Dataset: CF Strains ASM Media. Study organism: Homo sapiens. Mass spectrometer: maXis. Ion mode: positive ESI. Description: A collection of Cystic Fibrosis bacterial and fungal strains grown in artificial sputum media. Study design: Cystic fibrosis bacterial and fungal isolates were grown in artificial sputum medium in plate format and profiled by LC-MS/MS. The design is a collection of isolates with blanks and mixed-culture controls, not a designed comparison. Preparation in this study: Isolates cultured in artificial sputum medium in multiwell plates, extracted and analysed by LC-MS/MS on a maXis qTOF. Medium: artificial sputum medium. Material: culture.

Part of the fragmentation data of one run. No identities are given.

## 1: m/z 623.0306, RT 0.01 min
623.0304	100%
558.0169	46%
541.1676	9%
541.0053	27%
540.0063	92%
477.9914	28%
475.9938	28%
457.9828	24%
455.9941	20%
415.9691	21%
393.9725	40%
331.9597	11%
312.0056	9%
285.9580	10%
270.9855	11%
247.9496	9%
168.0047	14%
161.0267	10%

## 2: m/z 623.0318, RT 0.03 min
623.0300	100%
558.0168	50%
541.0197	23%
540.0074	89%
477.9933	51%
476.9986	15%
475.9952	48%
457.9761	15%
455.9858	36%
415.9711	20%
413.9748	16%
393.9699	40%
331.9510	23%
290.9318	15%
289.9414	13%
270.9302	15%
269.9421	15%
125.9923	15%

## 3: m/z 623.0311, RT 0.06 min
623.0322	100%
602.0233	6%
558.0181	24%
541.0034	6%
540.0056	60%
477.9895	24%
476.9949	6%
475.9927	20%
457.9769	9%
455.9861	13%
415.9657	8%
414.9762	7%
413.9872	8%
393.9678	8%
353.9550	7%
331.9576	8%
288.9372	6%
287.9487	8%

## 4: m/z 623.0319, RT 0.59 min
623.0285	100%
602.0207	10%
558.0156	17%
540.9998	9%
540.0062	75%
494.0061	8%
479.9800	9%
477.9833	15%
475.9962	9%
458.9817	7%
455.9807	23%
416.0101	9%
415.9724	14%
393.9704	14%
336.9514	8%
331.9546	17%
270.9821	9%
243.9422	10%

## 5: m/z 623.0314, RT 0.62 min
623.0317	100%
558.0152	40%
541.0137	16%
540.0043	92%
480.0560	12%
477.9846	39%
475.9915	22%
455.9827	31%
415.9816	16%
413.9724	13%
393.9666	27%
340.8119	12%
329.9467	14%
309.9455	13%
307.0741	12%
290.0125	12%
287.9585	12%
191.9567	12%

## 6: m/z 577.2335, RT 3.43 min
577.2314	100%
447.1653	10%
419.0706	10%
401.1656	10%
389.1180	10%
349.1346	11%
331.1248	11%
329.1527	10%
287.0823	12%
271.0940	12%
267.1263	10%
247.1119	10%
246.9932	12%
152.0618	10%
144.0468	12%
122.0558	12%
110.0735	11%
87.0545	10%

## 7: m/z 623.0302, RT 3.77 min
623.0317	100%
616.4067	12%
558.0137	21%
541.0092	11%
540.0078	48%
477.9928	24%
476.0623	10%
475.9879	10%
456.0023	19%
413.9763	17%
395.9584	20%
393.9671	15%
373.9635	12%
331.9496	11%
309.9504	10%
271.1427	10%
269.9417	12%
231.0963	10%

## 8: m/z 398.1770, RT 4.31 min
396.2082	12%
288.9005	12%
284.1227	12%
276.9710	13%
261.1227	17%
234.0736	14%
210.0730	13%
208.9164	14%
203.0848	13%
190.9600	13%
186.0556	13%
176.1031	13%
158.0316	13%
152.9676	12%
149.0786	12%
142.0876	12%
135.1188	13%
120.0435	100%

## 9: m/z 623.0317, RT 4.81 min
623.0312	42%
558.0170	28%
541.0090	18%
540.0070	100%
477.9850	31%
475.9899	32%
455.9939	15%
428.9713	13%
416.9562	10%
415.9672	17%
413.9813	15%
411.9666	11%
393.9692	33%
336.9516	12%
331.9460	10%
289.9436	20%
185.0237	9%
145.9999	10%

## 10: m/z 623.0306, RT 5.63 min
623.0300	100%
621.4177	37%
558.0118	33%
541.0068	31%
540.0040	80%
477.9853	38%
475.9871	19%
458.0005	11%
455.9831	15%
418.8380	11%
415.9684	11%
393.9724	17%
373.9684	14%
353.9631	11%
282.2777	12%
263.1857	11%
239.0845	11%
193.1415	11%

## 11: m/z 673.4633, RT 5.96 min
658.0150	7%
361.2327	11%
360.2173	31%
359.2160	100%
357.2022	18%
343.2094	7%
342.2673	8%
342.2096	24%
341.2056	71%
341.1062	7%
337.6748	8%
337.2365	30%
317.2051	8%
275.0982	7%
123.0416	15%
121.1046	8%
117.0913	7%
115.0805	9%

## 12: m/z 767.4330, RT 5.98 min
574.2366	7%
555.8842	7%
514.2646	7%
455.1947	18%
454.2868	8%
454.1912	36%
453.2635	11%
453.1885	100%
451.1741	8%
419.2941	7%
371.2086	6%
359.2140	8%
341.2077	9%
337.2337	20%
227.1697	7%
213.0973	7%
161.0293	8%
142.9498	8%

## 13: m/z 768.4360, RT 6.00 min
766.5223	13%
599.0203	15%
510.7271	16%
486.9538	14%
456.8041	16%
455.2184	19%
455.1900	14%
455.1572	13%
454.1905	46%
453.1884	100%
451.1237	14%
433.1687	15%
413.0325	16%
372.2065	15%
351.2097	15%
337.2362	28%
296.1142	13%
292.9688	14%

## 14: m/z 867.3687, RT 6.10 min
748.4623	3%
607.5643	3%
455.3053	3%
455.1647	13%
454.1676	18%
453.2383	5%
453.1655	100%
450.2675	3%
438.1959	5%
437.1925	11%
425.3147	3%
391.9730	3%
384.9951	3%
357.2027	3%
292.1628	3%
161.1830	3%
136.0814	3%
101.0661	3%

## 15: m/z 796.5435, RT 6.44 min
796.5473	100%
793.5422	29%
718.9948	37%
668.0826	33%
658.9070	36%
620.3908	34%
615.2275	29%
498.1949	34%
481.2113	38%
437.1876	31%
408.3074	35%
381.8465	30%
290.0196	30%
281.1346	31%
188.9624	33%
177.1384	33%
173.1320	37%
173.0901	36%

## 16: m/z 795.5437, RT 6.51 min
795.5455	100%
793.6938	9%
779.5662	8%
707.3959	9%
529.2573	11%
505.5117	10%
498.7189	10%
480.0305	9%
461.2892	9%
409.1837	11%
384.9020	9%
373.1567	8%
330.2315	10%
324.1656	9%
323.1428	11%
221.0662	9%
151.0045	15%
84.0429	10%

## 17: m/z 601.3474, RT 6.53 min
488.2667	3%
414.1527	3%
399.2049	3%
340.2932	3%
325.2167	5%
325.1663	5%
324.2758	3%
324.1625	17%
323.2783	4%
323.2018	5%
323.1591	100%
322.2714	13%
305.2070	4%
282.3227	3%
282.2781	13%
147.0756	3%
140.1746	3%
118.0850	3%

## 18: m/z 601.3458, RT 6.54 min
478.2636	8%
415.1198	6%
325.1587	7%
324.1603	20%
323.2723	11%
323.2121	12%
323.1584	100%
323.0890	6%
322.2675	23%
321.2301	6%
305.2105	6%
286.9909	6%
282.2742	12%
264.2639	8%
239.2012	6%
142.9464	7%
89.0588	7%
79.9535	6%

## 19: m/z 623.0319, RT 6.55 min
623.0322	100%
621.4135	16%
559.0072	13%
558.0157	17%
540.0022	59%
478.0314	15%
477.9936	38%
475.9875	13%
455.9835	18%
415.0185	17%
393.9756	23%
370.9709	14%
353.9464	17%
353.1271	15%
323.1581	23%
322.2682	32%
282.2801	17%
104.1144	13%

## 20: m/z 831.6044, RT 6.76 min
829.0408	9%
815.0149	10%
642.3373	8%
577.5229	12%
567.0280	9%
413.3518	8%
350.2642	9%
242.2237	10%
233.1758	14%
200.0647	9%
186.0833	12%
185.0797	10%
184.0740	100%
146.9791	8%
127.1702	9%
117.0904	39%
115.0760	25%
104.1085	10%

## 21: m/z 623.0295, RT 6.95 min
623.0297	100%
620.7471	18%
580.3686	26%
558.0101	56%
540.0016	90%
478.9954	19%
477.9838	47%
475.9873	26%
415.9673	36%
393.9674	38%
386.7055	18%
379.9143	17%
352.9515	28%
319.2228	25%
287.9480	18%
253.0779	17%
242.1401	24%
154.1596	25%

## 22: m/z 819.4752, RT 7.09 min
817.6519	5%
721.3262	4%
533.8953	5%
423.2336	6%
422.2339	31%
421.2311	100%
408.7253	5%
375.8803	5%
299.0875	5%
212.9231	5%
203.0447	4%
199.0840	5%
186.0798	6%
184.0733	37%
149.0177	6%
146.9804	5%
133.9105	4%
86.0963	6%

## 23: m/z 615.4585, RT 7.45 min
443.2475	15%
365.2125	13%
343.2352	15%
331.2294	13%
323.2180	14%
320.2297	26%
319.2253	100%
319.1105	17%
311.1533	15%
267.1220	15%
248.2097	14%
242.2765	13%
227.1967	14%
188.9653	13%
184.0718	14%
164.9196	15%
161.1277	12%
107.9668	20%

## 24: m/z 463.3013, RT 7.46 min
463.2994	100%
461.3318	10%
425.1513	11%
377.1996	18%
371.1588	10%
337.1630	17%
314.7788	10%
272.1584	10%
252.9706	10%
218.0882	12%
214.0763	11%
184.0705	10%
165.0855	11%
156.1728	11%
137.0642	10%
127.0358	11%
121.1110	18%
111.0390	11%

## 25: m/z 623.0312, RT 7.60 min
623.0328	50%
621.4232	10%
586.5914	8%
540.0099	8%
504.6847	8%
459.1991	7%
366.2993	8%
326.1906	8%
325.2332	14%
324.2565	24%
323.2550	100%
323.1951	11%
321.2425	32%
321.2015	9%
320.2239	11%
319.2253	17%
293.1831	9%
87.0432	9%

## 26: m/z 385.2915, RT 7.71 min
385.2924	100%
368.2498	7%
351.3093	5%
328.0781	5%
325.3334	5%
311.1633	5%
303.1818	5%
289.1737	6%
283.2884	5%
251.0455	5%
222.1254	6%
209.1171	6%
175.0649	5%
172.1681	5%
153.0828	5%
131.0209	5%
121.0999	6%
82.9457	6%

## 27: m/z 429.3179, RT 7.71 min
429.3194	100%
410.2979	8%
369.1696	6%
350.2863	7%
343.2163	8%
327.0753	11%
309.2740	7%
303.2303	8%
278.2489	7%
222.1846	7%
205.1291	8%
185.0425	7%
182.9824	7%
178.1159	8%
177.1330	8%
172.0690	9%
166.9345	8%
132.1016	9%

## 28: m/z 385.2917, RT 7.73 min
385.2928	100%
355.2071	8%
341.2014	7%
335.1624	9%
324.3249	17%
251.1779	8%
239.2320	11%
212.9231	10%
202.1070	8%
201.0077	7%
200.0253	8%
184.0677	8%
174.1221	8%
171.1342	8%
147.9156	7%
138.1298	7%
121.0606	10%
51.0264	8%

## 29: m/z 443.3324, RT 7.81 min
443.3361	100%
441.3204	7%
355.3271	8%
341.3277	9%
340.3185	8%
284.2689	8%
283.2638	10%
246.2249	7%
223.1013	7%
208.1382	8%
181.1210	22%
180.1300	9%
177.0934	8%
166.1214	8%
137.0316	8%
133.0997	8%
117.0869	8%
91.0535	7%

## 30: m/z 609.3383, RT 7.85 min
609.3392	100%
467.3715	17%
438.3850	12%
429.8201	13%
363.2812	11%
360.3395	9%
359.2084	10%
343.2223	17%
341.2822	10%
339.7929	11%
321.2422	11%
312.2536	10%
311.2515	11%
290.2008	11%
263.1653	9%
254.1132	10%
243.2489	9%
89.0637	10%
